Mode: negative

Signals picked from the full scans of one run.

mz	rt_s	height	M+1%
402.086	252	2.1e2	-
513.208	252	2.2e2	21
551.171	253	7.4e1	-
438.179	254	1.2e2	-
389.122	255	1.0e2	-
593.144	256	1.3e3	28
322.092	256	3.1e2	23
262.071	256	6.5e1	-
402.081	257	1.6e3	-
403.092	257	3.5e2	-
404.089	257	2.4e2	-
235.115	257	1.3e2	-
420.035	257	1.2e2	-
235.119	258	1.1e2	-
335.039	258	6.6e1	-
436.071	260	2.5e2	-
513.204	261	6.2e1	-
753.219	262	1.9e2	42
478.081	263	1.2e2	-
494.080	263	1.3e2	-
480.095	263	6.8e1	-
385.182	264	9.9e1	-
402.086	265	7.0e2	21
419.134	266	7.0e1	-
797.323	268	1.8e2	49
813.308	269	1.5e2	45
480.064	271	4.6e2	-
575.981	271	1.3e2	-
481.057	271	1.1e2	50
509.049	271	9.1e1	-
477.048	271	3.4e3	-
450.069	271	1.0e3	24
446.041	271	9.5e2	-
478.061	271	9.2e2	-
447.048	271	6.8e2	-
479.058	271	6.3e2	-
979.075	271	7.1e1	-
449.075	272	1.3e3	-
546.994	272	1.6e2	50
464.067	272	8.7e2	20
510.056	273	8.7e1	-
512.049	273	7.6e1	-
431.188	274	2.4e2	-
530.107	274	1.0e2	-
577.145	277	3.0e3	-
578.156	277	9.8e2	24
677.078	277	1.2e2	-
959.375	278	7.8e1	-
385.116	279	8.5e1	-
975.368	279	7.6e1	-
565.186	280	2.9e2	33
565.192	280	2.8e2	34
521.196	282	1.5e2	28
329.137	282	1.1e2	24
781.290	283	1.3e2	54
353.104	287	5.8e1	-
341.120	288	3.2e2	-
389.123	289	9.2e1	23
510.192	293	7.0e1	-
965.324	293	5.9e1	-
732.055	294	2.0e3	65
438.992	294	3.9e2	-
807.303	294	8.4e1	-
223.039	294	2.3e3	-
339.069	294	1.0e3	-
164.041	294	8.3e2	-
224.063	294	7.4e2	-
179.069	294	4.0e2	12
730.048	294	3.7e2	-
701.123	294	2.8e2	-
149.023	294	1.7e2	-
165.051	294	1.4e2	-
649.176	294	1.3e2	-
428.107	294	1.3e2	-
1073.136	294	1.3e2	-
728.062	294	1.1e2	-
737.069	294	1.1e2	-
223.511	294	1.1e2	-
711.139	294	8.4e1	-
147.045	294	8.1e1	-
166.061	294	6.8e1	-
207.029	294	6.8e1	-
338.067	294	6.7e1	-
1074.154	294	6.4e1	-
800.098	294	6.0e1	-
1072.155	294	5.9e1	-
677.127	295	2.5e3	35
703.104	295	5.3e2	33
208.035	295	4.4e2	-
223.416	295	2.2e2	-
222.053	295	2.0e2	-
517.133	295	1.9e2	33
225.061	295	1.5e2	-
702.117	295	1.4e2	-
717.087	295	1.4e2	-
561.127	295	1.2e2	-
1071.133	295	9.6e1	-
163.040	295	9.1e1	-
1075.145	295	8.7e1	-
209.042	295	8.4e1	-
239.057	295	7.8e1	-
440.988	295	7.4e1	-
178.064	295	7.1e1	-
421.993	295	6.9e1	-
427.098	295	4.6e2	-
731.053	295	3.3e2	-
445.114	295	1.2e2	27
665.132	295	7.9e1	-
695.141	295	7.2e1	-
483.992	296	2.5e2	21
456.000	296	9.3e1	-
768.031	296	6.4e1	-
455.039	296	5.8e1	-
492.061	298	2.9e2	24
533.164	298	7.6e1	-
701.111	299	1.7e2	-
465.933	299	1.5e2	-
526.001	299	6.5e1	-
133.012	299	8.5e2	-
115.001	299	3.2e2	8
702.106	299	8.1e1	-
421.986	299	6.4e1	-
420.986	299	6.2e1	-
501.911	300	6.0e1	-
494.072	302	1.4e3	23
357.131	304	1.7e2	-
519.183	304	8.4e1	-
207.027	307	7.7e1	-
416.100	308	6.6e2	-
417.109	308	1.5e2	-
418.104	308	9.5e1	-
415.194	309	6.0e1	-
450.089	311	2.8e2	-
677.135	313	1.3e2	-
416.103	316	1.4e2	-
465.095	316	5.5e2	-
561.008	316	3.3e2	35
941.185	316	5.8e1	61
462.045	317	4.8e3	-
464.070	317	3.3e3	-
462.735	317	9.2e2	-
925.187	317	6.0e2	-
978.098	317	4.6e2	40
462.596	317	4.4e2	-
542.048	317	3.3e2	22
927.189	317	2.3e2	33
947.168	317	1.9e2	45
1442.215	317	1.6e2	-
845.233	317	9.8e1	42
963.146	317	8.9e1	-
951.147	317	6.1e1	-
965.157	317	6.0e1	-
463.071	317	3.0e3	-
970.248	317	1.2e2	47
1140.234	317	7.7e1	55
1441.201	318	8.8e1	-
478.082	318	1.2e3	-
466.092	318	1.7e2	25
480.086	319	2.2e2	-
533.021	319	7.1e1	-
479.089	320	2.3e2	-
821.314	321	1.7e2	-
837.309	323	7.0e1	-
591.164	326	1.2e3	30
736.086	327	6.4e1	41
508.093	343	1.7e2	22
492.100	343	1.2e2	-
736.086	345	1.2e2	34
591.164	345	1.4e3	32
367.099	345	8.0e1	-
691.097	345	6.1e1	-
807.303	347	1.3e2	-
464.100	351	3.4e2	24
591.161	354	6.9e1	-
519.318	355	6.1e1	38
519.311	356	6.6e1	35
430.119	357	9.3e1	-
479.112	359	4.5e2	-
480.100	359	2.5e2	-
998.273	359	1.8e2	-
248.846	359	7.9e1	-
476.056	359	5.1e3	-
477.083	359	4.0e3	-
476.761	359	1.7e3	-
953.216	359	9.0e2	47
476.618	359	7.6e2	-
1006.130	359	6.2e2	45
575.023	359	4.0e2	-
556.062	359	4.0e2	25
975.202	359	2.3e2	47
1483.242	359	1.7e2	126
873.262	359	1.3e2	-
1011.134	359	9.1e1	44
969.214	359	8.7e1	-
600.975	359	7.2e1	-
979.176	359	7.2e1	-
602.979	359	6.1e1	-
478.091	360	4.0e3	-
1488.264	360	9.7e1	64
577.025	360	9.2e1	52
957.209	360	6.8e1	38
521.021	360	6.0e1	-
1488.240	360	8.3e1	74
999.278	360	7.9e1	91
521.016	360	7.2e1	-
529.023	361	7.9e1	23
576.028	361	1.5e2	-
978.186	361	8.4e1	-
547.031	362	8.3e1	-
578.035	362	6.5e1	-
529.018	362	6.7e1	-
547.041	363	8.5e1	-
546.074	363	6.7e1	-
492.096	364	1.5e3	22
591.167	365	1.8e2	36
519.313	376	9.5e1	-
444.131	407	1.4e2	-
530.084	537	1.5e2	31
115.920	658	6.3e1	-
265.147	686	1.0e2	-
311.168	760	6.4e1	-
485.281	769	6.3e1	-
485.279	773	7.3e1	36
485.288	777	6.6e1	-
311.167	780	6.1e1	-
485.280	791	8.7e1	-
485.282	811	7.6e1	-
485.278	822	6.5e1	-
655.417	878	8.8e1	-
325.180	887	6.0e1	-
199.850	902	6.0e1	-
134.892	903	9.6e1	-
325.183	909	7.2e1	-
134.894	909	1.0e2	-
395.261	912	5.9e1	-
199.849	920	7.5e1	-
125.928	927	6.2e1	-
116.924	928	3.7e2	-
200.858	935	7.2e1	-
405.266	935	6.8e1	-
199.851	937	9.7e1	-
117.926	944	9.1e1	-
405.268	948	7.2e1	-
467.314	958	2.0e2	30
199.849	963	1.1e2	-
655.505	965	7.2e1	-
117.925	971	7.4e1	-
683.501	975	3.8e2	50
573.431	981	1.5e2	-
572.428	983	3.1e2	-
199.850	983	8.1e1	-
423.327	985	7.6e1	31
495.310	986	2.6e2	33
523.344	992	6.7e1	44
683.501	993	7.4e1	-
451.316	995	8.6e2	38
467.342	998	7.8e1	44
713.472	999	6.6e1	-
199.851	1010	6.3e1	-
697.505	1010	6.4e1	63
437.339	1014	4.9e2	36
791.486	1019	9.2e1	56
495.341	1022	1.4e2	35
117.923	1022	6.1e1	-
115.915	1022	4.8e2	-
465.327	1023	2.0e3	-
466.336	1023	7.1e2	23
683.499	1023	6.2e1	-
697.511	1023	1.1e2	-
699.503	1023	6.8e1	58
100.931	1024	2.6e2	-
200.856	1024	1.4e2	-
199.849	1024	1.1e2	-
479.315	1025	2.6e2	-
199.852	1026	9.2e1	-
482.330	1029	1.6e2	28
481.329	1030	4.6e2	36
405.266	1030	2.0e2	-
144.923	1030	6.0e1	-
451.351	1032	6.3e2	33
406.269	1034	6.1e1	-
112.984	1034	1.5e2	-
669.519	1035	4.0e2	52
136.891	1035	1.5e2	16
200.856	1040	1.3e2	-
699.497	1043	7.9e1	40
234.819	1045	8.2e1	-
467.317	1047	8.8e1	38
481.333	1047	7.8e1	-
451.334	1047	6.0e1	-
134.892	1049	3.2e2	-
199.850	1050	8.9e1	-
465.359	1052	1.3e2	-
451.339	1052	6.5e1	-
466.365	1052	7.2e1	-
669.489	1055	1.8e2	51
223.801	1055	6.3e1	-
123.904	1056	7.2e1	-
214.836	1056	7.2e1	-
123.901	1057	6.9e1	-
405.266	1058	3.1e2	-
132.870	1058	7.1e1	-
529.427	1058	7.0e1	-
132.867	1058	6.4e1	-
465.332	1061	5.9e1	-
697.480	1062	3.1e2	50
117.925	1065	6.2e1	-
102.910	1069	4.4e2	-
104.909	1069	3.1e2	-
114.938	1069	2.8e2	-
157.929	1069	1.1e2	-
180.860	1070	8.2e2	-
136.869	1070	5.6e2	-
170.834	1070	5.1e2	-
138.869	1070	3.8e2	-
140.868	1070	2.1e2	-
145.932	1070	9.2e1	-
174.828	1070	3.1e2	-
184.861	1070	1.2e2	-
172.830	1071	3.9e2	-
168.836	1071	3.3e2	-
115.920	1071	9.8e1	-
116.925	1072	2.5e2	-
206.826	1072	8.1e1	-
134.893	1072	2.5e2	-
241.792	1072	1.4e2	24
314.733	1072	7.1e1	-
163.845	1072	6.1e1	-
201.801	1073	3.1e2	-
193.815	1073	1.6e2	-
241.797	1073	1.5e2	-
158.846	1073	1.3e2	-
161.847	1073	7.8e1	-
141.869	1074	7.2e1	-
127.870	1074	1.1e2	-
126.881	1074	9.9e1	-
128.877	1074	6.0e1	-
125.873	1075	1.5e2	-
180.900	1077	7.2e1	-
297.824	1077	6.1e1	-
217.860	1078	9.2e1	-
136.909	1078	7.7e1	-
570.705	1078	7.1e1	-
352.853	1078	7.0e1	-
297.827	1079	6.0e1	-
102.948	1080	1.5e2	-
146.937	1080	1.1e2	-
263.864	1080	1.1e2	-
262.857	1080	9.1e1	-
307.857	1081	1.1e2	-
218.866	1081	5.8e1	-
352.848	1081	5.9e1	-
190.927	1082	1.4e2	-
173.870	1082	7.9e1	-
307.855	1084	1.1e2	-
